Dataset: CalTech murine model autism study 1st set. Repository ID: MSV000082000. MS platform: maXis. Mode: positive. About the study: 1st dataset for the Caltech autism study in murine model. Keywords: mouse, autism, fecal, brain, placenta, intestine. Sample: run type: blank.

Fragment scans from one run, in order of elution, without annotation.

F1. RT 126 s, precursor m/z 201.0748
129.0022(11) / 149.0161(13) / 160.9642(16) / 165.0679(17) / 173.9899(11) / 177.0129(15) /
177.9742(12) / 182.0430(15) / 193.0331(13) / 201.0723(100)

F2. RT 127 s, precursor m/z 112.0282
84.0143(6) / 88.0230(14) / 90.0129(4) / 93.0210(28) / 97.0085(9) / 97.0275(9) /
98.0087(4) / 99.0233(10) / 100.0329(10) / 112.0286(100)

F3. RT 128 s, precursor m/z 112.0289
79.0162(13) / 88.0248(10) / 90.0149(13) / 93.0186(29) / 94.0910(6) / 97.0280(8) /
99.0204(14) / 106.0129(4) / 109.0306(4) / 112.0273(100)

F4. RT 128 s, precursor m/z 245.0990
145.1022(6) / 149.0060(6) / 155.9762(9) / 169.0211(6) / 183.1687(16) / 199.9810(8) /
202.9765(11) / 202.9999(9) / 227.0282(7) / 245.0991(100)

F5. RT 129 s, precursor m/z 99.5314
77.9996(15) / 87.0040(92) / 88.0222(26) / 90.9434(13) / 96.0096(100) / 97.0113(46) /
97.0273(57)

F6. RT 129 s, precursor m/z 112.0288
83.9610(9) / 84.0154(8) / 90.0181(6) / 93.0207(11) / 97.0111(6) / 97.0293(11) /
99.0249(9) / 99.0955(8) / 103.0229(7) / 112.0279(100)

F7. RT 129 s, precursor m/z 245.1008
109.1071(8) / 128.9512(10) / 141.9480(14) / 166.0063(14) / 166.9630(9) / 177.0266(10) /
207.1266(15) / 209.0049(12) / 225.1173(8) / 245.1013(100)

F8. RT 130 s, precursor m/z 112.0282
79.0183(14) / 84.0149(5) / 88.0228(9) / 93.0200(13) / 97.0074(5) / 97.0239(6) /
99.0207(11) / 103.0255(6) / 108.0254(3) / 112.0285(100)

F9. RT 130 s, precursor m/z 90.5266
76.5148(25) / 79.0191(72) / 85.5205(42) / 87.0017(33) / 88.0224(100) / 88.5239(46) /
90.5283(39)

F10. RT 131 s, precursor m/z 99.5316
87.0035(100) / 88.0227(29) / 96.0084(86) / 97.1361(7)

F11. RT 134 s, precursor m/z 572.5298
148.9591(9) / 149.0139(11) / 167.0291(10) / 223.0457(8) / 404.4902(12) / 499.9611(12) /
506.3980(9) / 526.5064(100) / 526.9990(18) / 569.3173(13)

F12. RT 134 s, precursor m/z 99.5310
86.9742(18) / 87.0066(57) / 87.1015(25) / 95.0088(33) / 95.9937(30) / 96.0095(100) /
97.0266(35) / 98.0083(32)

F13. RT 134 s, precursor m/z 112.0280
75.0115(24) / 84.0158(25) / 88.0209(18) / 90.0187(9) / 93.0192(23) / 97.0284(10) /
99.0158(8) / 109.0374(9) / 110.0173(7) / 112.0287(100)

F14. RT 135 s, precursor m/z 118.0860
117.0255(13) / 118.0866(100)

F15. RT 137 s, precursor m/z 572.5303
93.0554(4) / 116.0683(4) / 131.0038(6) / 525.4406(5) / 526.4556(4) / 526.5067(100) /
527.0096(35) / 527.1436(4) / 535.5095(5) / 541.0081(5)

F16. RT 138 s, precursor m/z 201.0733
113.0951(15) / 128.9456(15) / 153.0031(18) / 160.9644(12) / 168.9828(13) / 176.9764(19) /
178.9744(19) / 188.1236(15) / 194.9996(17) / 201.0746(100)

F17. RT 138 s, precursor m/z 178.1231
93.0226(21) / 101.0031(21) / 117.0036(9) / 125.0139(15) / 132.9620(15) / 137.0203(16) /
146.9619(11) / 149.0012(17) / 167.0248(31) / 178.1240(100)

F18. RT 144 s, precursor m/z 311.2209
149.0114(23) / 150.0491(12) / 162.0559(12) / 187.1501(13) / 226.9570(12) / 263.9622(12) /
264.0971(15) / 266.9436(13) / 309.1312(29) / 311.2187(100)

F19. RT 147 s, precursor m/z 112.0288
79.0198(8) / 84.0164(22) / 88.0212(14) / 90.0151(8) / 93.0224(49) / 97.0133(6) /
99.0210(12) / 100.0093(7) / 112.0269(100)

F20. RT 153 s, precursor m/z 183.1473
75.0247(12) / 126.0319(11) / 131.9784(16) / 156.1394(100) / 159.0123(12) / 159.9720(41) /
160.9982(11) / 173.0410(13) / 177.9796(16) / 183.1490(74)

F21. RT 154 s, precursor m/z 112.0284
78.9985(8) / 84.0152(7) / 88.0246(15) / 90.0211(8) / 97.0316(17) / 99.0183(19) /
100.1361(9) / 100.9905(4) / 102.0230(7) / 112.0271(100)

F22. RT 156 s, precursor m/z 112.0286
75.0068(6) / 79.0229(6) / 84.0103(9) / 88.0238(14) / 93.0201(26) / 95.8779(5) /
97.0273(8) / 99.0225(12) / 107.0169(8) / 112.0279(100)

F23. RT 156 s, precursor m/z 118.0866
105.4976(9) / 118.0866(100)

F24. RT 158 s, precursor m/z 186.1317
75.0271(23) / 93.0368(37) / 121.0704(31) / 127.0330(23) / 135.0439(19) / 147.0533(16) /
161.0989(15) / 163.1169(100) / 181.1304(46) / 186.1325(58)

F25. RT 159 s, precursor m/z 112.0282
83.0609(4) / 88.0234(30) / 90.0167(5) / 93.0206(18) / 97.0294(21) / 99.0184(54) /
100.0164(4) / 100.0322(5) / 109.0214(6) / 112.0285(100)

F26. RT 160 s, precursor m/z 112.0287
75.0127(4) / 84.0160(12) / 88.0232(16) / 90.0187(4) / 93.0194(19) / 97.0290(11) /
98.0177(6) / 99.0194(29) / 109.0412(5) / 112.0279(100)

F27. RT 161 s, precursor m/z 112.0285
84.0155(4) / 87.8653(4) / 88.0232(21) / 93.0218(21) / 97.0283(12) / 98.0170(3) /
100.0902(4) / 102.0279(7) / 110.0167(8) / 112.0284(100)

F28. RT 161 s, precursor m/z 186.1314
75.0246(11) / 127.0881(8) / 135.0803(9) / 145.1035(28) / 163.1147(89) / 164.1163(9) /
167.1468(9) / 168.9200(7) / 181.1260(37) / 186.1315(100)

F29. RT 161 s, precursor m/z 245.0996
84.0817(10) / 107.9665(12) / 144.0921(12) / 164.9583(21) / 167.0220(13) / 180.9638(11) /
184.9804(15) / 203.0015(10) / 206.9713(11) / 245.0986(100)

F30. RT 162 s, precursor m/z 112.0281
75.0123(3) / 84.0150(5) / 88.0242(7) / 93.0194(10) / 97.0281(10) / 99.0207(16) /
100.0175(4) / 102.0250(4) / 106.0078(3) / 112.0286(100)

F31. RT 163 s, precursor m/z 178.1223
119.0487(9) / 131.0036(22) / 134.9550(10) / 146.0634(11) / 149.0130(32) / 152.9664(9) /
153.0075(12) / 166.0494(13) / 167.0293(11) / 178.1246(100)

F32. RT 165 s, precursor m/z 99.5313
81.0317(14) / 87.0040(54) / 88.0255(100) / 96.0097(32) / 97.0061(21) / 97.0294(52)

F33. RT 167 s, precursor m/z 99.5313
74.9376(13) / 87.0057(76) / 88.0121(37) / 90.9470(19) / 96.0095(100) / 97.0215(21)

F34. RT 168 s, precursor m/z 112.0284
79.0186(21) / 84.0155(16) / 88.0226(23) / 90.0152(9) / 93.0231(46) / 97.0275(15) /
98.0055(9) / 108.0196(5) / 112.0291(100)

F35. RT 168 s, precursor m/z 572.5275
129.1006(8) / 131.0031(21) / 149.0120(26) / 215.0306(9) / 348.4254(8) / 413.2043(9) /
521.1895(9) / 526.5061(100) / 527.0074(19) / 545.9507(9)

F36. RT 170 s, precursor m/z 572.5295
145.9636(13) / 148.0458(13) / 149.0123(25) / 451.9930(16) / 470.4359(16) / 526.5074(100) /
527.0129(43) / 529.0159(15) / 556.0344(13) / 565.9681(21)

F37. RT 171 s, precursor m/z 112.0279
79.0187(7) / 84.0164(4) / 88.0223(8) / 93.0201(56) / 97.0098(7) / 97.0268(14) /
99.0214(13) / 102.0254(4) / 106.0381(8) / 112.0281(100)

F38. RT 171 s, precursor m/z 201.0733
90.1208(8) / 140.0864(12) / 161.0172(10) / 171.0392(12) / 176.9776(13) / 177.0256(11) /
178.9733(7) / 181.9927(8) / 184.1229(12) / 201.0741(100)

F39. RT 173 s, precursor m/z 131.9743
74.9787(10) / 77.0047(9) / 93.0210(9) / 103.0004(12) / 103.0217(9) / 106.0141(9) /
112.0294(100) / 113.9996(10) / 121.0360(66) / 131.9741(17)

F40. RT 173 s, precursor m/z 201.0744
119.0597(9) / 155.0268(11) / 159.9529(15) / 167.0594(10) / 176.9643(11) / 177.0250(10) /
177.9639(13) / 184.1026(13) / 189.0452(11) / 201.0758(100)

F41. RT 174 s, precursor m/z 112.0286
84.0154(5) / 88.0200(19) / 89.0128(3) / 90.0147(10) / 93.0214(24) / 97.0308(4) /
99.0210(14) / 100.0354(4) / 107.0241(4) / 112.0283(100)

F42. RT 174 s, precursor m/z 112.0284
79.0201(8) / 84.0135(12) / 88.0247(19) / 90.0143(5) / 93.0193(33) / 97.0262(16) /
98.0251(6) / 99.0198(23) / 106.0142(11) / 112.0282(100)

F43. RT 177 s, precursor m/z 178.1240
101.0019(16) / 130.9970(25) / 133.0079(12) / 133.0858(12) / 149.0120(10) / 155.9757(14) /
158.9898(14) / 160.9601(15) / 167.0244(37) / 178.1241(100)

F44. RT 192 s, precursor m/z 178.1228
74.9309(11) / 112.9901(19) / 131.0007(12) / 149.0077(12) / 157.1211(11) / 165.9558(14) /
167.0196(15) / 172.0410(13) / 173.0027(12) / 178.1197(100)

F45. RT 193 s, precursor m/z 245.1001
113.0577(12) / 149.0081(14) / 164.9804(9) / 173.0097(9) / 180.2007(9) / 198.9913(9) /
212.1474(10) / 233.1140(18) / 236.9845(11) / 245.1010(100)

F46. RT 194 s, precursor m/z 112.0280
79.0178(3) / 84.0140(3) / 88.0243(8) / 93.0202(28) / 97.0285(26) / 99.0221(9) /
100.0337(7) / 101.0279(4) / 110.0247(4) / 112.0289(100)

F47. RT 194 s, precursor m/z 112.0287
84.0133(5) / 88.0227(20) / 90.0127(6) / 90.0582(5) / 93.0191(7) / 97.0325(8) /
98.0059(4) / 99.0202(12) / 100.0341(8) / 112.0286(100)

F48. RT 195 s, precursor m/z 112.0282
79.0193(7) / 81.0114(3) / 84.0161(5) / 88.0243(24) / 93.0218(28) / 97.0294(10) /
99.0194(10) / 102.0349(4) / 106.0182(4) / 112.0282(100)

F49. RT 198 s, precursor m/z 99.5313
86.9388(22) / 87.0049(44) / 88.0237(59) / 95.9588(22) / 96.0133(100) / 97.0114(18) /
97.0268(24)

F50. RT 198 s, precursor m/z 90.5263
79.0169(30) / 88.0246(100) / 89.0008(25) / 89.0227(10)

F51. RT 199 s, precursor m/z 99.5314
77.9982(9) / 79.0204(25) / 87.0054(80) / 88.0227(22) / 89.0186(24) / 90.9237(16) /
96.0106(100) / 97.0118(64)

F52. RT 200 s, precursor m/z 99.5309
86.9737(13) / 87.0034(57) / 96.0086(100) / 97.0129(27) / 97.0284(41)

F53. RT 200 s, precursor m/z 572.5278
86.0959(10) / 149.0139(20) / 170.9583(10) / 198.1279(10) / 336.9812(12) / 342.9372(11) /
386.9768(16) / 429.1101(12) / 526.5125(100) / 527.0007(31)

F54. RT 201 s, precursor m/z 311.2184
127.0736(15) / 144.0416(14) / 148.0376(16) / 181.9962(17) / 237.1103(15) / 273.0255(16) /
274.0992(15) / 292.1946(14) / 309.1255(29) / 311.2229(100)

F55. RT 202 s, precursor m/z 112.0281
79.0188(11) / 88.0240(5) / 89.9795(5) / 93.0187(16) / 97.0291(8) / 99.0211(14) /
101.0103(4) / 102.0290(3) / 106.0125(4) / 112.0286(100)

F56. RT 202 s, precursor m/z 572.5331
115.0366(13) / 131.0032(14) / 378.9073(10) / 415.7125(11) / 431.0745(16) / 495.7333(15) /
507.9230(12) / 526.5126(100) / 527.0025(29) / 542.4722(13)

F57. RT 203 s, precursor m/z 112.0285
79.0167(14) / 84.0161(8) / 84.0774(5) / 87.9950(5) / 88.0240(10) / 90.0148(8) /
93.0213(21) / 99.0202(10) / 106.0313(5) / 112.0281(100)

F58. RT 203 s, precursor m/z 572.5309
141.0667(10) / 149.0128(16) / 389.9156(9) / 428.9899(10) / 483.2558(11) / 510.5563(16) /
513.9186(10) / 526.5073(100) / 526.5799(9) / 527.0049(22)

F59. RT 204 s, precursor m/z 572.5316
131.0023(27) / 149.0121(24) / 155.0468(15) / 222.9597(14) / 344.4254(11) / 371.2828(11) /
392.0768(12) / 495.8962(11) / 526.5099(100) / 535.5125(17)

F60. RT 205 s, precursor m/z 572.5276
116.9619(12) / 169.0690(11) / 388.9420(11) / 413.0203(11) / 423.4743(12) / 526.5035(100) /
526.9957(14) / 527.0308(14) / 535.5099(21) / 565.9167(16)
